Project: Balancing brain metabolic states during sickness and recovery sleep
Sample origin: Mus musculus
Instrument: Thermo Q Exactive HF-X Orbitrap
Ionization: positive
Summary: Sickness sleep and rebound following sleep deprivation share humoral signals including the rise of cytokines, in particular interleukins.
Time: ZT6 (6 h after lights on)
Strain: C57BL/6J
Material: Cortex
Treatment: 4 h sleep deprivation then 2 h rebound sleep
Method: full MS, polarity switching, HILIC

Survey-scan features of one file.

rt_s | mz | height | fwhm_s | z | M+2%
267 | 165.0771 | 3.4e5 | 10 | - | -
267 | 138.0661 | 3.3e5 | 6 | - | -
267 | 156.0768 | 3.2e5 | 8 | - | -
267 | 170.0924 | 2.9e5 | 7 | - | -
267 | 217.1185 | 2.9e5 | 15 | - | -
267 | 209.1032 | 2.5e5 | 10 | - | -
267 | 153.0771 | 2.4e5 | 10 | - | -
268 | 83.0491 | 5.7e6 | 6 | - | -
268 | 237.1138 | 3.3e6 | 12 | 1 | -
268 | 253.1439 | 1.1e6 | 14 | - | -
268 | 236.1174 | 7.4e5 | 12 | - | -
268 | 123.1168 | 4.5e5 | 21 | - | -
268 | 201.0928 | 3.9e5 | 15 | - | -
268 | 340.1770 | 3.6e5 | 12 | - | -
268 | 398.1994 | 2.6e5 | 11 | - | -
268 | 339.0812 | 2.5e5 | 18 | - | -
269 | 254.1403 | 4.6e6 | 14 | - | -
269 | 137.0935 | 5.8e5 | 7 | - | -
269 | 259.0956 | 5.4e5 | 12 | - | -
269 | 219.1033 | 4.0e5 | 16 | - | -
269 | 127.0561 | 2.6e5 | 17 | - | -
270 | 167.0912 | 5.0e5 | 14 | - | -
271 | 137.0674 | 7.9e5 | 9 | - | -
272 | 125.0709 | 4.4e6 | 18 | - | -
272 | 115.0866 | 5.2e5 | 9 | - | -
272 | 281.1364 | 3.1e5 | 4 | - | -
273 | 241.2034 | 4.4e6 | 25 | 1 | -
273 | 132.1018 | 1.9e6 | 69 | - | -
273 | 73.0647 | 4.0e5 | 332 | - | -
273 | 446.1845 | 2.4e5 | 16 | - | -
275 | 384.2029 | 3.9e6 | 25 | - | -
275 | 303.1217 | 3.8e6 | 18 | - | -
275 | 423.1822 | 2.2e6 | 28 | 1 | 8
275 | 383.2066 | 8.9e5 | 26 | - | -
275 | 105.0739 | 5.3e5 | 46 | - | -
275 | 442.2253 | 3.9e5 | 20 | - | -
276 | 160.0967 | 3.8e6 | 17 | 1 | -
276 | 135.1016 | 3.3e6 | 12 | - | -
276 | 302.1253 | 9.5e5 | 17 | 1 | 40
276 | 137.0778 | 8.3e5 | 11 | - | -
276 | 451.2449 | 3.5e5 | 18 | - | -
276 | 187.1076 | 3.4e5 | 21 | - | -
276 | 184.1179 | 2.6e5 | 19 | - | -
277 | 263.1293 | 3.0e6 | 19 | 1 | -
277 | 159.0627 | 2.9e6 | 18 | 1 | -
277 | 319.0956 | 1.1e6 | 17 | 1 | -
277 | 112.0756 | 8.9e5 | 19 | - | -
277 | 167.0915 | 3.5e5 | 9 | - | -
278 | 228.2320 | 2.7e6 | 24 | 1 | -
278 | 425.1988 | 1.7e6 | 19 | 1 | -
278 | 297.1700 | 1.7e6 | 19 | - | -
278 | 241.7051 | 1.2e6 | 25 | - | -
278 | 262.1330 | 6.8e5 | 19 | 1 | 52
278 | 215.1084 | 5.1e5 | 19 | - | -
278 | 447.1808 | 5.0e5 | 19 | - | -
278 | 70.2837 | 2.4e5 | 19 | - | -
279 | 158.1175 | 4.5e5 | 22 | - | -
279 | 186.0932 | 3.6e5 | 21 | - | -
279 | 111.0440 | 3.6e5 | 17 | - | -
279 | 356.1540 | 2.7e5 | 25 | - | -
279 | 583.2541 | 2.6e5 | 12 | - | -
281 | 171.1127 | 5.3e6 | 11 | - | -
281 | 89.0596 | 9.5e5 | 21 | - | -
281 | 82.0651 | 9.4e5 | 20 | - | -
281 | 166.0723 | 5.9e5 | 17 | - | -
281 | 266.1230 | 3.5e5 | 16 | - | -
282 | 255.1435 | 2.4e6 | 22 | 1 | -
282 | 86.0600 | 1.3e6 | 53 | - | -
282 | 424.2025 | 9.5e5 | 19 | - | -
282 | 245.1188 | 8.7e5 | 20 | 1 | -
282 | 385.2062 | 6.0e5 | 24 | - | -
282 | 445.1642 | 3.1e5 | 35 | - | -
282 | 134.0447 | 2.5e5 | 180 | - | -
284 | 85.0760 | 4.4e6 | 6 | - | -
284 | 83.0603 | 4.0e6 | 6 | - | -
284 | 98.0712 | 2.1e6 | 7 | - | -
284 | 112.0868 | 1.8e6 | 4 | - | -
284 | 99.0552 | 1.6e6 | 4 | - | -
284 | 101.0708 | 1.6e6 | 10 | - | -
284 | 80.0494 | 1.2e6 | 26 | - | -
284 | 137.0777 | 1.1e6 | 11 | - | -
284 | 97.0760 | 8.2e5 | 4 | - | -
284 | 110.0713 | 7.6e5 | 7 | - | -
284 | 140.0817 | 7.4e5 | 8 | - | -
284 | 128.1182 | 7.4e5 | 3 | - | -
284 | 119.0814 | 7.1e5 | 4 | - | -
284 | 111.0916 | 5.8e5 | 3 | - | -
284 | 115.0501 | 3.9e5 | 10 | - | -
284 | 87.0553 | 3.7e5 | 6 | - | -
284 | 149.0821 | 3.7e5 | 14 | - | -
284 | 163.0978 | 3.2e5 | 10 | - | -
284 | 128.0817 | 2.9e5 | 8 | - | -
284 | 283.1439 | 2.9e5 | 19 | - | -
285 | 122.0712 | 6.4e5 | 9 | - | -
285 | 528.2619 | 4.3e5 | 28 | - | -
285 | 136.0637 | 2.9e5 | 17 | - | -
285 | 527.2658 | 2.5e5 | 28 | - | -
285 | 154.1223 | 2.4e5 | 15 | - | -
286 | 194.0844 | 3.2e6 | 29 | - | -
286 | 137.0933 | 8.8e5 | 7 | - | -
286 | 456.2455 | 4.5e5 | 19 | - | -
287 | 446.2185 | 2.6e5 | 20 | - | -
288 | 197.1131 | 3.5e6 | 5 | 1 | -
288 | 130.0498 | 2.5e6 | 32 | - | -
288 | 182.1604 | 1.1e6 | 17 | - | -
288 | 258.0808 | 9.1e5 | 34 | - | -
288 | 137.0845 | 8.6e5 | 15 | - | -
288 | 137.0685 | 8.2e5 | 7 | - | -
288 | 304.2994 | 3.4e5 | 30 | - | -
288 | 137.0850 | 3.0e5 | 5 | - | -
288 | 257.0844 | 2.4e5 | 34 | - | -
289 | 113.0345 | 1.5e6 | 14 | - | -
290 | 102.0661 | 1.0e6 | 5 | - | -
290 | 245.0765 | 5.1e5 | 12 | - | -
291 | 218.1385 | 2.3e6 | 21 | 1 | -
291 | 205.0988 | 3.1e5 | 9 | - | -
293 | 125.0709 | 4.3e6 | 8 | - | -
293 | 330.0592 | 1.8e6 | 34 | - | -
293 | 229.1544 | 4.6e5 | 38 | - | -
293 | 175.1099 | 3.3e5 | 8 | - | -
294 | 102.0661 | 2.8e6 | 5 | - | -
294 | 122.0711 | 4.1e5 | 7 | - | -
294 | 76.0392 | 3.7e5 | 7 | - | -
295 | 85.0759 | 4.2e6 | 3 | - | -
295 | 103.0865 | 1.2e6 | 6 | - | -
295 | 110.0712 | 7.2e5 | 9 | - | -
295 | 84.0555 | 6.1e5 | 8 | - | -
298 | 166.0861 | 5.5e6 | 9 | - | -
298 | 129.1045 | 3.6e6 | 11 | - | -
298 | 121.0608 | 5.8e5 | 12 | - | -
298 | 121.0745 | 4.6e5 | 14 | - | -
299 | 121.0741 | 5.5e5 | 15 | - | -
299 | 121.0689 | 3.4e5 | 11 | - | -
300 | 102.0661 | 4.9e6 | 11 | 1 | -
300 | 212.0900 | 2.5e5 | 11 | - | -
303 | 122.0689 | 8.4e5 | 17 | - | -
304 | 85.0760 | 5.7e6 | 5 | - | -
304 | 101.0709 | 2.0e6 | 17 | - | -
304 | 98.0712 | 1.9e6 | 5 | - | -
304 | 103.0865 | 1.7e6 | 7 | - | -
304 | 112.0868 | 1.1e6 | 5 | - | -
304 | 97.0760 | 7.4e5 | 6 | - | -
304 | 122.0711 | 6.0e5 | 10 | - | -
304 | 128.1183 | 4.8e5 | 5 | - | -
304 | 151.0979 | 4.4e5 | 9 | - | -
304 | 111.0915 | 3.8e5 | 7 | - | -
304 | 115.0865 | 3.3e5 | 6 | - | -
304 | 87.0553 | 3.2e5 | 6 | - | -
304 | 128.0819 | 2.8e5 | 10 | - | -
305 | 129.1099 | 6.1e5 | 5 | - | -
307 | 159.0276 | 3.4e5 | 12 | - | -
308 | 125.0709 | 4.7e6 | 15 | - | -
308 | 135.1015 | 3.2e6 | 7 | - | -
308 | 101.0709 | 1.7e6 | 6 | - | -
308 | 240.1088 | 1.2e6 | 19 | - | -
310 | 85.0760 | 3.3e6 | 5 | - | -
310 | 302.1243 | 1.2e6 | 12 | 1 | -
310 | 99.0552 | 9.4e5 | 5 | - | -
310 | 103.0865 | 9.4e5 | 5 | - | -
310 | 110.0712 | 7.1e5 | 6 | - | -
310 | 140.0817 | 7.0e5 | 11 | - | -
310 | 126.1025 | 4.7e5 | 7 | - | -
310 | 101.0345 | 3.8e5 | 8 | - | -
310 | 176.1309 | 3.4e5 | 14 | - | -
310 | 139.0977 | 3.2e5 | 17 | - | -
311 | 414.2445 | 3.0e5 | 20 | - | -
312 | 312.1514 | 2.6e6 | 12 | 1 | -
312 | 118.0650 | 5.7e5 | 18 | - | -
312 | 138.0427 | 4.4e5 | 19 | - | -
312 | 107.0491 | 4.2e5 | 17 | - | -
312 | 674.5044 | 2.5e5 | 17 | - | -
312 | 217.1399 | 2.4e5 | 16 | - | -
313 | 135.1014 | 3.1e6 | 5 | - | -
313 | 176.1179 | 8.0e5 | 15 | - | -
313 | 176.1094 | 6.9e5 | 14 | - | -
313 | 149.0597 | 5.2e5 | 31 | - | -
313 | 176.0926 | 3.4e5 | 6 | - | -
313 | 129.1159 | 3.2e5 | 8 | - | -
313 | 311.1481 | 2.5e5 | 11 | - | -
314 | 128.1013 | 2.7e6 | 16 | - | -
314 | 140.0793 | 7.0e5 | 16 | - | -
314 | 387.2006 | 3.4e5 | 16 | - | -
314 | 119.0701 | 2.8e5 | 8 | - | -
315 | 171.1127 | 5.4e6 | 22 | - | -
315 | 125.0709 | 5.1e6 | 42 | - | -
315 | 111.0810 | 3.7e6 | 15 | - | -
315 | 103.0542 | 1.7e6 | 15 | 1 | -
315 | 152.1075 | 6.3e5 | 16 | - | -
315 | 158.0898 | 5.8e5 | 15 | - | -
315 | 166.0888 | 4.6e5 | 6 | - | -
315 | 131.0491 | 3.6e5 | 17 | - | -
315 | 178.1176 | 3.6e5 | 16 | - | -
315 | 166.1042 | 3.6e5 | 12 | - | -
315 | 144.0807 | 3.1e5 | 18 | - | -
315 | 166.0699 | 2.6e5 | 9 | - | -
315 | 110.0776 | 2.6e5 | 15 | - | -
316 | 189.0868 | 1.9e6 | 8 | - | -
316 | 166.0820 | 3.5e5 | 9 | - | -
317 | 130.0498 | 2.6e6 | 7 | - | -
317 | 176.1332 | 5.9e5 | 10 | - | -
